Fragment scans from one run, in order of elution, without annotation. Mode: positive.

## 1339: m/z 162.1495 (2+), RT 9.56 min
57.0343, 125
58.0658, 102
59.0737, 62
60.0815, 1000
85.0290, 453
102.0918, 303
103.0394, 881

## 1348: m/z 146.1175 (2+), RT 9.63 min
60.0815, 560
82.0657, 62
87.0447, 945
100.0762, 884
128.0708, 31
146.1176, 1000

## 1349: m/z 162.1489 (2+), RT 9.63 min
57.0342, 102
58.0659, 62
59.0737, 50
60.0816, 1000
85.0291, 365
102.0919, 314
103.0395, 901

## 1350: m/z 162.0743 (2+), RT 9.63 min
57.0343, 148
58.0659, 84
59.0738, 71
60.0815, 1000
85.0290, 465
102.0918, 365
103.0394, 778

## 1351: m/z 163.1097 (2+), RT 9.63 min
57.0343, 147
58.0377, 106
60.0815, 1000
61.0849, 689
85.0290, 408
86.0324, 440
102.0918, 191
103.0395, 717
103.0952, 412
104.0428, 882

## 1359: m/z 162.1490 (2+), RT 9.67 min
57.0343, 121
58.0658, 63
59.0737, 45
60.0815, 1000
85.0291, 388
102.0919, 355
103.0395, 876

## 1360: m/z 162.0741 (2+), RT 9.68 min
57.0343, 122
58.0659, 78
59.0737, 54
60.0815, 1000
85.0291, 405
102.0919, 342
103.0394, 909

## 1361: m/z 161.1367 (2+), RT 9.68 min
55.0550, 110
56.0584, 119
60.0815, 178
61.0849, 94
84.0451, 43
84.0533, 38
101.0602, 98
102.0636, 157
144.0655, 55
161.1368, 1000

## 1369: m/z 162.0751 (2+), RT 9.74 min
57.0343, 166
58.0659, 98
59.0737, 70
60.0815, 1000
85.0290, 474
102.0918, 365
103.0394, 880

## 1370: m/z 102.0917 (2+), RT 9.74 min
56.5024, 30
58.0659, 512
59.0737, 495
59.7577, 29
69.3884, 31
74.0974, 81
78.7890, 33
95.5157, 30
102.0919, 1000

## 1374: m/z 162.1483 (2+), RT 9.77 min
57.0343, 195
58.0659, 96
59.0738, 84
60.0816, 1000
85.0291, 539
102.0918, 432
103.0395, 861

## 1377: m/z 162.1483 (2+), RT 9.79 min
57.0343, 179
58.0659, 99
59.0737, 88
60.0816, 1000
85.0291, 529
102.0919, 414
103.0395, 834

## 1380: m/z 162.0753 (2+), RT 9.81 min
57.0343, 129
58.0658, 76
59.0737, 67
60.0815, 1000
85.0290, 437
102.0918, 350
103.0394, 896

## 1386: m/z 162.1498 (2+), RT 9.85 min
57.0343, 156
58.0659, 77
59.0737, 50
60.0816, 1000
85.0291, 413
102.0919, 364
103.0395, 929

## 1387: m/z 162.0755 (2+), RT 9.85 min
57.0343, 138
58.0659, 77
59.0738, 60
60.0816, 1000
85.0291, 429
102.0919, 366
103.0395, 864

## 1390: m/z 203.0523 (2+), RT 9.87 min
58.8227, 14
68.9515, 16
70.0659, 469
71.5823, 17
77.2922, 14
132.4566, 15
138.6668, 17
191.3192, 17
203.0527, 1000
215.7966, 92

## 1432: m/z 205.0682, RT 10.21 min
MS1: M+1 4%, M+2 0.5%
62.6566, 19
71.4821, 15
84.0754, 14
107.6610, 16
121.3842, 14
188.0715, 17
205.0685, 1000

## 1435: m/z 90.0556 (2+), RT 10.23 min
56.5212, 122
65.4809, 120
72.0815, 1000
73.8705, 116
78.2666, 167
88.3529, 113
90.0556, 953
107.2635, 121

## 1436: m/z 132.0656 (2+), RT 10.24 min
51.2917, 22
53.1038, 21
58.0658, 58
68.0502, 65
86.0607, 1000
86.0969, 20
100.5717, 25
132.0657, 323
144.9530, 20

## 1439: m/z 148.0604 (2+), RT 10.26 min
56.0503, 686
57.8945, 51
69.8116, 50
74.0608, 91
74.0904, 48
102.0555, 1000
122.0620, 51
148.0599, 55
156.5464, 56

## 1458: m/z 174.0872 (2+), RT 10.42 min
60.0563, 69
68.0501, 105
69.0341, 33
70.0658, 660
71.0499, 111
86.0605, 22
88.0761, 46
112.0870, 30
114.0553, 1000
174.0876, 385

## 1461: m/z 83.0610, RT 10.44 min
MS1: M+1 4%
52.2758, 769
52.8693, 805
58.4941, 741
70.7074, 725
83.0608, 1000

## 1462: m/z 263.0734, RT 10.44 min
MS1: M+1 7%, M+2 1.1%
56.0103, 8
61.9806, 7
111.0999, 8
186.9415, 8
203.0481, 18
214.1305, 50
214.1566, 23
226.1919, 8
256.0735, 7
263.0739, 1000

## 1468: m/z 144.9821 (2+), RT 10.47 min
52.4438, 21
62.9298, 586
80.9406, 23
88.9435, 22
121.9664, 1000
144.9822, 100
164.6873, 25

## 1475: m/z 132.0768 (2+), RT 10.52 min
68.0504, 58
86.0608, 136
87.0560, 29
90.0556, 1000
114.0668, 32
132.0768, 669

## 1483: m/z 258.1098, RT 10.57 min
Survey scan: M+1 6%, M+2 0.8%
60.0815, 86
71.0737, 47
86.0971, 135
98.9846, 78
104.1074, 1000
125.0001, 117
183.0763, 26
184.0730, 43
216.9194, 25
258.1104, 406

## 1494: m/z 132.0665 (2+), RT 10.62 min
68.0502, 40
86.0607, 93
87.0560, 35
90.0555, 1000
114.0668, 22

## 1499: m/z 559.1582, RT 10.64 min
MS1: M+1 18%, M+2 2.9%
58.0659, 39
72.0814, 62
90.0922, 33
123.0111, 39
211.9189, 93
212.0951, 1000
559.1591, 188

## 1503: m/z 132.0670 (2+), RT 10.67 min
68.0503, 36
86.0608, 67
87.0560, 37
90.0556, 1000
114.0666, 22

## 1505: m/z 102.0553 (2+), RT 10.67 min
56.0503, 1000
57.0344, 25
64.9404, 20
84.0450, 35
102.0554, 104

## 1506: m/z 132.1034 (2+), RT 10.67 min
68.0502, 36
86.0607, 68
87.0559, 33
90.0555, 1000
114.0664, 21

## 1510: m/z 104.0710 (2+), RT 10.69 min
50.7514, 157
56.5486, 197
57.0344, 276
58.0658, 444
60.0816, 1000
72.3813, 175
73.4208, 159
86.0606, 796
104.0709, 203
118.4901, 160

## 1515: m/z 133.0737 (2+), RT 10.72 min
69.0536, 23
87.0639, 62
88.0591, 39
90.0556, 571
91.0588, 1000
115.0704, 26

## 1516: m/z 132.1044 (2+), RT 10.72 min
86.0608, 54
87.0562, 37
90.0556, 1000
114.0668, 25

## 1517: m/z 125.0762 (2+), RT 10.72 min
60.0573, 741
78.0678, 1000
80.0308, 33
84.0450, 40
85.9528, 29
107.0661, 222

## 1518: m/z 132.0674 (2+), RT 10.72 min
68.0502, 23
86.0607, 44
87.0559, 35
90.0556, 1000
114.0666, 22

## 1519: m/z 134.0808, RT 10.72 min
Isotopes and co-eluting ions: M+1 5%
68.0501, 30
86.0606, 26
90.0554, 27
91.0590, 188
92.0598, 1000
134.0814, 722

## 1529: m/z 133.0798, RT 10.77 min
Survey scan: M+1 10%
87.0637, 31
88.0590, 34
90.0555, 575
91.0588, 1000
115.0705, 29
133.0811, 775

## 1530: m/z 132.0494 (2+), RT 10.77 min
86.0606, 21
87.0559, 31
90.0555, 1000

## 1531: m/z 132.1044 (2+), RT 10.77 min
86.0607, 23
87.0559, 40
90.0555, 1000
114.0665, 22

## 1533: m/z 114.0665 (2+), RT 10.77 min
62.6579, 22
68.0502, 103
72.0452, 39
86.0720, 149
114.0666, 1000
123.5058, 24

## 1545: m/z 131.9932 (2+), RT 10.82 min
87.0560, 37
90.0555, 1000

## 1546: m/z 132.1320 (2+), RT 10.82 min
87.0560, 30
90.0555, 1000
114.0665, 23

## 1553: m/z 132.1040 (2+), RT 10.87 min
87.0560, 39
90.0556, 1000
114.0666, 22

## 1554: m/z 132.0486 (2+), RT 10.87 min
87.0560, 36
90.0556, 1000
114.0665, 27

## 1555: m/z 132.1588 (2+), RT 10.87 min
87.0560, 39
90.0555, 1000
114.0668, 24

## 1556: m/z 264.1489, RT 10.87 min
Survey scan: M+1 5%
90.0556, 167
91.0587, 79
132.0769, 1000
133.0812, 735
216.2624, 65

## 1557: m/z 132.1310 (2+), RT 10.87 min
87.0560, 38
90.0556, 1000
114.0664, 23

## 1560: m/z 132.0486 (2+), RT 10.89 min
87.0560, 38
90.0555, 1000
114.0665, 22

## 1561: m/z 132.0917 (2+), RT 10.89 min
87.0560, 35
90.0555, 1000
114.0667, 21

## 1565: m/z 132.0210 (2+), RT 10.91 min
87.0560, 35
90.0556, 1000
114.0666, 25

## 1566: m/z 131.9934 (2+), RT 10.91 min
87.0559, 34
90.0555, 1000
114.0665, 21

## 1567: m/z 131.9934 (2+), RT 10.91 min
87.0559, 35
90.0555, 1000
114.0666, 20

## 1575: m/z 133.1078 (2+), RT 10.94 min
88.0589, 43
90.0556, 546
91.0588, 1000
115.0703, 29

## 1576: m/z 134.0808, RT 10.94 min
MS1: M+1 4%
90.0554, 26
91.0588, 156
92.0598, 1000
134.0813, 703

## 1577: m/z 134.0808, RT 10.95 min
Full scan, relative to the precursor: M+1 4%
91.0588, 140
92.0598, 1000
134.0813, 690

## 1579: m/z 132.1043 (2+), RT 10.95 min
87.0559, 39
90.0555, 1000
114.0666, 21

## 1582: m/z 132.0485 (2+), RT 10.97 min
87.0560, 37
90.0556, 1000
114.0668, 25

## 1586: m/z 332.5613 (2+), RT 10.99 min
78.0345, 35
80.0502, 98
96.0451, 51
97.0289, 140
106.0289, 46
123.0556, 1000
136.0619, 684
212.9471, 232
232.0834, 61
348.0693, 49

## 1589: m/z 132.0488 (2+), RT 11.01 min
87.0560, 39
90.0556, 1000
114.0667, 22

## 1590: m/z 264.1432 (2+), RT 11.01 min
90.0556, 167
91.0589, 74
132.0770, 1000
133.0812, 696

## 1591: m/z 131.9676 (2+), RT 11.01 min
87.0560, 41
90.0556, 1000
114.0666, 23

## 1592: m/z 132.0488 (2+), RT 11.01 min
87.0560, 38
90.0556, 1000
114.0667, 21

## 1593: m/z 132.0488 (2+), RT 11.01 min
87.0560, 44
90.0556, 1000
114.0666, 23

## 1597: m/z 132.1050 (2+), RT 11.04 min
87.0561, 35
90.0556, 1000
114.0667, 25

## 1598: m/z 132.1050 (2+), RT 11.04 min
87.0559, 43
90.0556, 1000
114.0663, 25

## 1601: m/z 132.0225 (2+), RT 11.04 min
87.0559, 40
90.0556, 1000
114.0666, 24

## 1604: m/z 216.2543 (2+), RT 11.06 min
53.3349, 769
115.4015, 887
124.0453, 759
133.8411, 1000
157.6358, 840
183.8960, 783

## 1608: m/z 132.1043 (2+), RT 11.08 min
87.0561, 28
90.0556, 1000

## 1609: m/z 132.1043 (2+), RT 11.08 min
87.0562, 41
90.0556, 1000
114.0669, 28

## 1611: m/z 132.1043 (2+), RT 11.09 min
87.0560, 40
90.0555, 1000
114.0665, 24

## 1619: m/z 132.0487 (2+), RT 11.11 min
87.0560, 38
90.0556, 1000
114.0667, 25

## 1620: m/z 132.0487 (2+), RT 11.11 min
87.0559, 36
90.0556, 1000
114.0666, 22

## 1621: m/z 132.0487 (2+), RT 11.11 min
87.0559, 41
90.0555, 1000
114.0666, 25

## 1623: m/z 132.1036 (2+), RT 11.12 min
87.0560, 34
90.0556, 1000
114.0666, 21

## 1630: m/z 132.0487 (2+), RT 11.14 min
87.0560, 29
90.0556, 1000
114.0666, 26

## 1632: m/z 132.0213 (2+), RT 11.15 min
87.0560, 40
90.0556, 1000

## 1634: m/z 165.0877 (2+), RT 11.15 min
60.0573, 50
87.0529, 21
88.0607, 52
89.0685, 196
100.0562, 119
102.0717, 77
118.0795, 1000
165.0881, 325

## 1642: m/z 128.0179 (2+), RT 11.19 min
50.3672, 14
54.4764, 17
54.5649, 14
58.7971, 14
71.2997, 15
108.0119, 39
110.0077, 533
110.9918, 17
128.0178, 1000
142.4669, 15

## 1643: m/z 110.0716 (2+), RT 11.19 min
56.0503, 182
69.8111, 16
81.0455, 52
82.0535, 36
83.0610, 724
83.1447, 16
92.0172, 307
93.0454, 471
100.5252, 15
110.0717, 1000

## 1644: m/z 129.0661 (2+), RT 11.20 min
56.0503, 61
83.0610, 1000
129.0661, 279

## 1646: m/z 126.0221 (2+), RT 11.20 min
108.0118, 527
108.9958, 21
126.0221, 1000

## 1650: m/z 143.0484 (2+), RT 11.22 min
54.1484, 377
54.1945, 316
89.7545, 380
107.3755, 323
126.0219, 1000
157.0695, 382

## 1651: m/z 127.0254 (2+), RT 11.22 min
69.8131, 26
83.1113, 19
85.0513, 58
103.3364, 20
109.0160, 460
115.4086, 29
127.0263, 1000

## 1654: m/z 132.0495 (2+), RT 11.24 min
87.0560, 40
90.0555, 1000

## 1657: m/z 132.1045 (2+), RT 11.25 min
87.0560, 37
90.0556, 1000
114.0666, 22

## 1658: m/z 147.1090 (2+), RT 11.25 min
56.0503, 68
84.0450, 1000
101.0715, 45
130.0500, 632

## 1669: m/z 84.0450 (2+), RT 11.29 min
56.0503, 605
84.0451, 1000

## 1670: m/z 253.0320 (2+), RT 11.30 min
108.0113, 48
110.0078, 34
126.0222, 1000
127.0248, 28
128.0178, 864
215.5424, 68

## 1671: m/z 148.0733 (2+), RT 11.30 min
56.0502, 49
57.0535, 58
84.0451, 416
85.0483, 1000
102.0555, 21
102.0750, 52
103.0588, 22
130.0500, 73
131.0537, 809

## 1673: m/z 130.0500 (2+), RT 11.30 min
56.0503, 59
84.0450, 1000
85.0290, 53
102.0555, 24
130.0500, 241

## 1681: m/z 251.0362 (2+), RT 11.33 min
108.0118, 51
126.0221, 1000

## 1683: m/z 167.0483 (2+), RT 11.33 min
108.0119, 111
126.0222, 1000

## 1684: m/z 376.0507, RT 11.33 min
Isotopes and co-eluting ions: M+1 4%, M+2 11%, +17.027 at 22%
108.0119, 78
126.0222, 1000
251.0368, 528

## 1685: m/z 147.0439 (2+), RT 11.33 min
56.0503, 77
84.0451, 1000
101.0714, 53
102.0553, 22
130.0501, 583

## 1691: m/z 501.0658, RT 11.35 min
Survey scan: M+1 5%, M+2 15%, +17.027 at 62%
108.0119, 133
126.0222, 1000
251.0367, 593
376.0511, 435
501.0664, 30

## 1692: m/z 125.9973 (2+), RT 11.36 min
108.0119, 1000
108.9957, 41

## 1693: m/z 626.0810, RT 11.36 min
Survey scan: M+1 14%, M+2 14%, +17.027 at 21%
108.0118, 169
126.0221, 1000
251.0367, 698
376.0510, 376
501.0662, 604

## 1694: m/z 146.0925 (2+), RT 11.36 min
56.0502, 20
60.0564, 189
69.0342, 89
86.0607, 533
87.0447, 755
104.0711, 182
111.0557, 77
128.0821, 121
129.0662, 60
146.0925, 1000

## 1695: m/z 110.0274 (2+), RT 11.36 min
56.0503, 98
81.0453, 28
82.0532, 33
83.0611, 433
92.0171, 1000
93.0455, 271
110.0275, 730

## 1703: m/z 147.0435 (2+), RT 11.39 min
56.0503, 73
84.0450, 1000
101.0714, 48
102.0554, 24
130.0501, 652

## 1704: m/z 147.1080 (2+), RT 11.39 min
56.0502, 68
84.0451, 1000
101.0713, 34
102.0554, 20
130.0501, 571

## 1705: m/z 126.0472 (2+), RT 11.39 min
108.0119, 1000
108.9959, 43

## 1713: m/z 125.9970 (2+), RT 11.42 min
108.0118, 1000
108.9957, 47

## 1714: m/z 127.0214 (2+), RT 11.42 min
52.8998, 24
56.5476, 27
62.6553, 25
78.0866, 23
81.2551, 23
85.0512, 49
100.4840, 22
108.0118, 39
109.0162, 1000
109.9996, 30

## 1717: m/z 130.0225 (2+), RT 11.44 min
56.0503, 56
84.0450, 1000
85.0290, 49
102.0555, 28

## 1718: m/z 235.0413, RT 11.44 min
53.0715, 27
64.9295, 28
65.8912, 25
78.0180, 44
92.0172, 135
110.0275, 1000
133.8429, 31
211.0097, 28

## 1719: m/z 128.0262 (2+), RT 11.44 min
108.0119, 44
110.0077, 1000
110.9915, 42

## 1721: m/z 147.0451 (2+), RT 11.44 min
56.0503, 74
84.0451, 1000
101.0714, 54
102.0555, 25
130.0501, 635

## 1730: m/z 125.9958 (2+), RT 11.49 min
108.0118, 1000
108.9960, 43

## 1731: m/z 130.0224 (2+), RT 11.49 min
56.0503, 60
84.0450, 1000
85.0291, 50
102.0555, 26

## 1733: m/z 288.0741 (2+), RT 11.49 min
56.0503, 78
85.0290, 98
97.0290, 130
126.0222, 1000
138.0220, 165
168.0326, 366
204.0321, 117
252.0536, 415
270.0641, 450
288.0739, 131

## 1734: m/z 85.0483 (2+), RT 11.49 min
52.8238, 39
54.5103, 36
56.0502, 158
56.5467, 39
57.0536, 427
60.6873, 42
79.7001, 43
85.0483, 1000
92.0275, 38
97.3342, 33

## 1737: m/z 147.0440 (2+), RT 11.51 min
56.0503, 61
84.0450, 1000
101.0715, 59
102.0556, 29
130.0501, 696

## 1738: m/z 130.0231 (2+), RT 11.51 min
56.0503, 62
84.0450, 1000
85.0290, 50
102.0554, 27

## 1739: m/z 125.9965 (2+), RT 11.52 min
108.0119, 1000
108.9958, 44

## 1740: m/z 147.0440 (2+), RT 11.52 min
56.0502, 72
84.0450, 1000
101.0714, 54
102.0554, 28
130.0500, 697

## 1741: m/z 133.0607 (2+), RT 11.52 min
70.0295, 63
74.0244, 903
85.0485, 56
87.0558, 406
88.0401, 118
90.0556, 565
91.0525, 141
91.0587, 1000
116.0346, 103
133.0608, 83

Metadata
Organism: Mus musculus
Mass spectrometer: Thermo Q Exactive HF hybrid Orbitrap
Study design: Neonatal mice were made hyperglycemic with streptozotocin to model phase I retinopathy of prematurity, and retinas at postnatal day 10 were compared with vehicle-injected controls. The study asks how hyperglycemia changes retinal amino acid and metabolite profiles.
Material: Retina
Extract: 80% methanol
Health: normal control
Treatment: vehicle (PBS)
Method: HILIC; SeQuant ZIC-pHILIC (150 x 2.1mm, 5um)
Time: postnatal day 10
Strain: C57BL/6J
Dataset: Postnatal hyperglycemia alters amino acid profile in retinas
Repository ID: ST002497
